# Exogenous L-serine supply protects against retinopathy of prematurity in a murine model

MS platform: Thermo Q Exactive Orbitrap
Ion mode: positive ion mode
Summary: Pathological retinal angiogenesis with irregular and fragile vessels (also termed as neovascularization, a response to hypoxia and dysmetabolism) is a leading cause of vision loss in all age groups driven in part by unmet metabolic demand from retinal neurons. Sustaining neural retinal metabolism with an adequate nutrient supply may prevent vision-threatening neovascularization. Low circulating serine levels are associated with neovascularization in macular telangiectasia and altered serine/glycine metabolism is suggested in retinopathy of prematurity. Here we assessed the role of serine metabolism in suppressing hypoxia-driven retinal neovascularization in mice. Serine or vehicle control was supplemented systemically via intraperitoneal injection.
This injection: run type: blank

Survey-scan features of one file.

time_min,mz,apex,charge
8.45,124.0950,6.5e3,-
8.45,316.2837,6.0e3,-
8.47,144.9508,3.7e4,-
8.49,184.0633,1.4e4,-
8.52,345.0967,6.9e3,-
8.52,104.0516,6.7e3,-
8.52,172.1691,6.4e3,-
8.54,105.9536,4.8e4,-
8.54,92.1106,2.0e4,-
8.54,153.0533,9.5e3,-
8.54,211.0934,7.5e3,-
8.56,190.0120,5.2e4,-
8.56,222.9494,1.6e4,-
8.56,155.0535,1.2e4,-
8.56,224.9449,6.7e3,-
8.58,214.9831,4.5e4,-
8.58,186.9519,3.6e4,-
8.58,139.1188,3.4e4,-
8.58,144.9507,3.3e4,-
8.58,208.9338,3.0e4,-
8.58,200.9675,2.1e4,-
8.58,184.0010,1.2e4,-
8.58,169.9854,7.7e3,-
8.58,183.0170,7.6e3,-
8.58,345.8859,7.1e3,-
8.58,135.0288,7.0e3,-
8.58,125.9721,6.0e3,-
8.61,178.9857,5.7e4,-
8.61,141.9832,4.3e4,-
8.61,156.9903,2.8e4,-
8.61,164.9702,2.5e4,-
8.61,180.9811,2.4e4,-
8.61,165.9905,2.2e4,-
8.61,224.9077,2.0e4,-
8.61,216.9787,1.9e4,-
8.61,181.0139,1.6e4,-
8.61,166.9656,1.2e4,-
8.61,169.0014,1.1e4,-
8.61,158.9856,1.1e4,-
8.61,210.9292,1.1e4,-
8.61,230.9570,1.0e4,-
8.61,175.0415,9.6e3,-
8.61,167.9859,9.2e3,-
8.61,202.9258,8.4e3,-
8.61,226.9031,7.3e3,-
8.61,216.9415,7.2e3,-
8.61,200.1832,6.1e3,-
8.61,187.1436,5.9e3,-
8.61,183.0094,5.8e3,-
8.63,115.9642,1.6e4,-
8.63,230.9157,1.3e4,-
8.63,188.9474,1.1e4,-
8.63,202.9629,1.0e4,-
8.63,87.1003,8.8e3,-
8.63,356.2897,6.2e3,-
8.65,144.9496,3.1e4,-
8.65,78.3382,7.0e3,-
8.65,88.4362,6.6e3,-
8.65,179.0632,5.8e3,-
8.67,104.0531,2.9e4,-
8.67,157.0604,8.7e3,-
8.67,246.8896,6.9e3,-
8.67,187.1071,6.4e3,-
8.72,138.0483,2.5e4,-
8.72,158.0960,9.0e3,-
8.72,109.0636,8.6e3,-
8.74,100.0396,2.1e4,-
8.74,353.9351,1.3e4,-
8.74,87.0557,9.0e3,-
8.74,217.1064,8.2e3,-
8.74,182.0807,7.9e3,-
8.74,204.0861,7.7e3,-
8.74,148.0601,6.5e3,-
8.77,167.0178,2.1e4,-
8.77,273.0600,1.0e4,-
8.77,210.1958,9.7e3,-
8.77,224.0479,9.5e3,-
8.77,184.1116,7.3e3,-
8.77,168.1127,6.5e3,-
8.77,168.0289,6.5e3,-
8.77,125.0960,6.5e3,-
8.77,167.0252,6.4e3,-
8.77,134.0810,5.9e3,-
8.79,166.0206,2.7e4,-
8.79,244.0921,2.7e4,-
8.79,80.9484,2.6e4,-
8.79,93.0451,2.6e4,-
8.79,249.1841,9.8e3,-
8.79,266.0739,8.1e3,-
8.79,128.0454,7.0e3,-
8.79,473.3195,6.5e3,-
8.79,98.9192,6.5e3,-
8.79,259.1168,5.9e3,-
8.81,96.9221,1.8e4,-
8.81,82.9454,1.4e4,-
8.81,199.9847,1.2e4,-
8.81,127.1229,7.9e3,-
8.81,265.0027,7.4e3,-
8.81,78.9847,7.1e3,-
8.81,144.1381,6.3e3,-
8.84,112.8959,1.2e4,-
8.84,167.0366,7.3e3,-
8.84,165.0594,6.0e3,-
8.86,229.1539,7.2e3,-
8.86,78.3383,6.7e3,-
8.86,469.9373,6.3e3,-
8.88,347.1440,8.1e3,-
8.88,304.2475,5.9e3,-
8.90,308.0902,5.9e3,-
8.95,124.1120,7.0e3,-
8.95,474.8926,6.9e3,-
8.95,241.1538,6.1e3,-
8.95,252.9964,6.1e3,-
8.95,185.1167,6.0e3,-
8.97,122.1061,1.1e4,-
8.97,122.0579,9.4e3,-
8.97,150.0546,6.4e3,-
9.00,105.9536,5.6e4,-
9.00,164.0913,3.1e4,-
9.02,202.1543,1.1e4,-
9.02,170.1535,6.8e3,-
9.04,210.8982,8.1e3,-
9.06,343.1304,6.7e3,-
9.06,226.0910,6.3e3,-
9.09,178.1069,6.5e3,-
9.11,144.9499,3.7e4,-
9.11,135.0299,2.4e4,-
9.11,153.0403,1.5e4,-
9.11,285.0950,8.4e3,-
9.11,110.0351,7.5e3,-
9.11,84.4343,7.4e3,-
9.11,299.0189,6.0e3,-
9.14,153.0533,1.6e4,-
9.14,307.0771,1.3e4,-
9.14,151.0113,5.9e3,-
9.16,192.8873,2.2e4,-
9.16,328.0617,1.7e4,-
9.16,323.0509,1.1e4,-
9.16,146.1172,8.5e3,-
9.16,200.1832,7.7e3,-
9.16,589.1717,6.7e3,-
9.16,235.1685,6.7e3,-
9.18,105.9536,5.4e4,-
9.18,174.0382,2.0e4,-
9.18,152.0912,9.3e3,-
9.18,187.1071,8.5e3,-
9.23,146.9475,1.7e4,-
9.23,144.0653,7.6e3,-
9.25,193.1078,6.3e3,-
9.28,144.1017,1.5e4,-
9.28,288.2021,1.3e4,-
9.28,324.8447,1.2e4,-
9.28,114.1113,8.3e3,-
9.28,164.9951,8.3e3,-
9.30,113.0347,2.4e4,-
9.30,318.9378,6.5e3,-
9.32,95.0244,1.3e4,-
9.32,323.1624,7.4e3,-
9.35,178.1334,2.3e4,-
9.35,240.1071,1.3e4,-
9.37,111.0806,6.6e3,-
9.39,122.0574,9.9e3,-
9.39,139.0751,6.0e3,-
9.41,322.8466,9.1e3,-
9.41,356.2900,6.0e3,-
9.46,145.0138,3.7e4,-
9.46,147.0125,1.6e4,-
9.46,212.8963,6.7e3,-
9.46,78.3383,6.3e3,-
9.46,429.1471,5.9e3,-
9.48,251.0312,9.7e3,-
9.48,231.0652,7.0e3,-
9.48,126.1277,6.2e3,-
9.51,132.0653,6.8e3,-
9.51,265.0338,6.1e3,-
9.51,212.1639,6.1e3,-
9.53,156.1492,9.9e3,-
9.53,412.8889,5.9e3,-
9.53,233.0625,5.8e3,-
9.55,127.0501,2.4e4,-
9.55,122.1061,9.9e3,-
9.55,85.0289,7.7e3,-
9.55,160.0964,6.2e3,-
9.58,382.8756,6.3e3,-
9.60,126.0661,3.1e4,-
9.60,258.1077,1.4e4,-
9.60,474.8927,8.6e3,-
9.60,373.1199,8.0e3,-
9.60,112.0758,7.7e3,-
9.60,78.3377,6.8e3,-
9.60,138.0659,6.4e3,-
9.60,388.3411,6.3e3,-
9.60,225.1955,5.9e3,-
9.60,101.0349,5.8e3,-
9.64,84.4351,5.9e3,-
9.67,184.1076,6.1e3,-
9.69,166.1070,1.5e4,-
9.71,356.2901,6.6e3,-
9.71,226.0910,6.0e3,-
9.74,310.1307,2.1e4,-
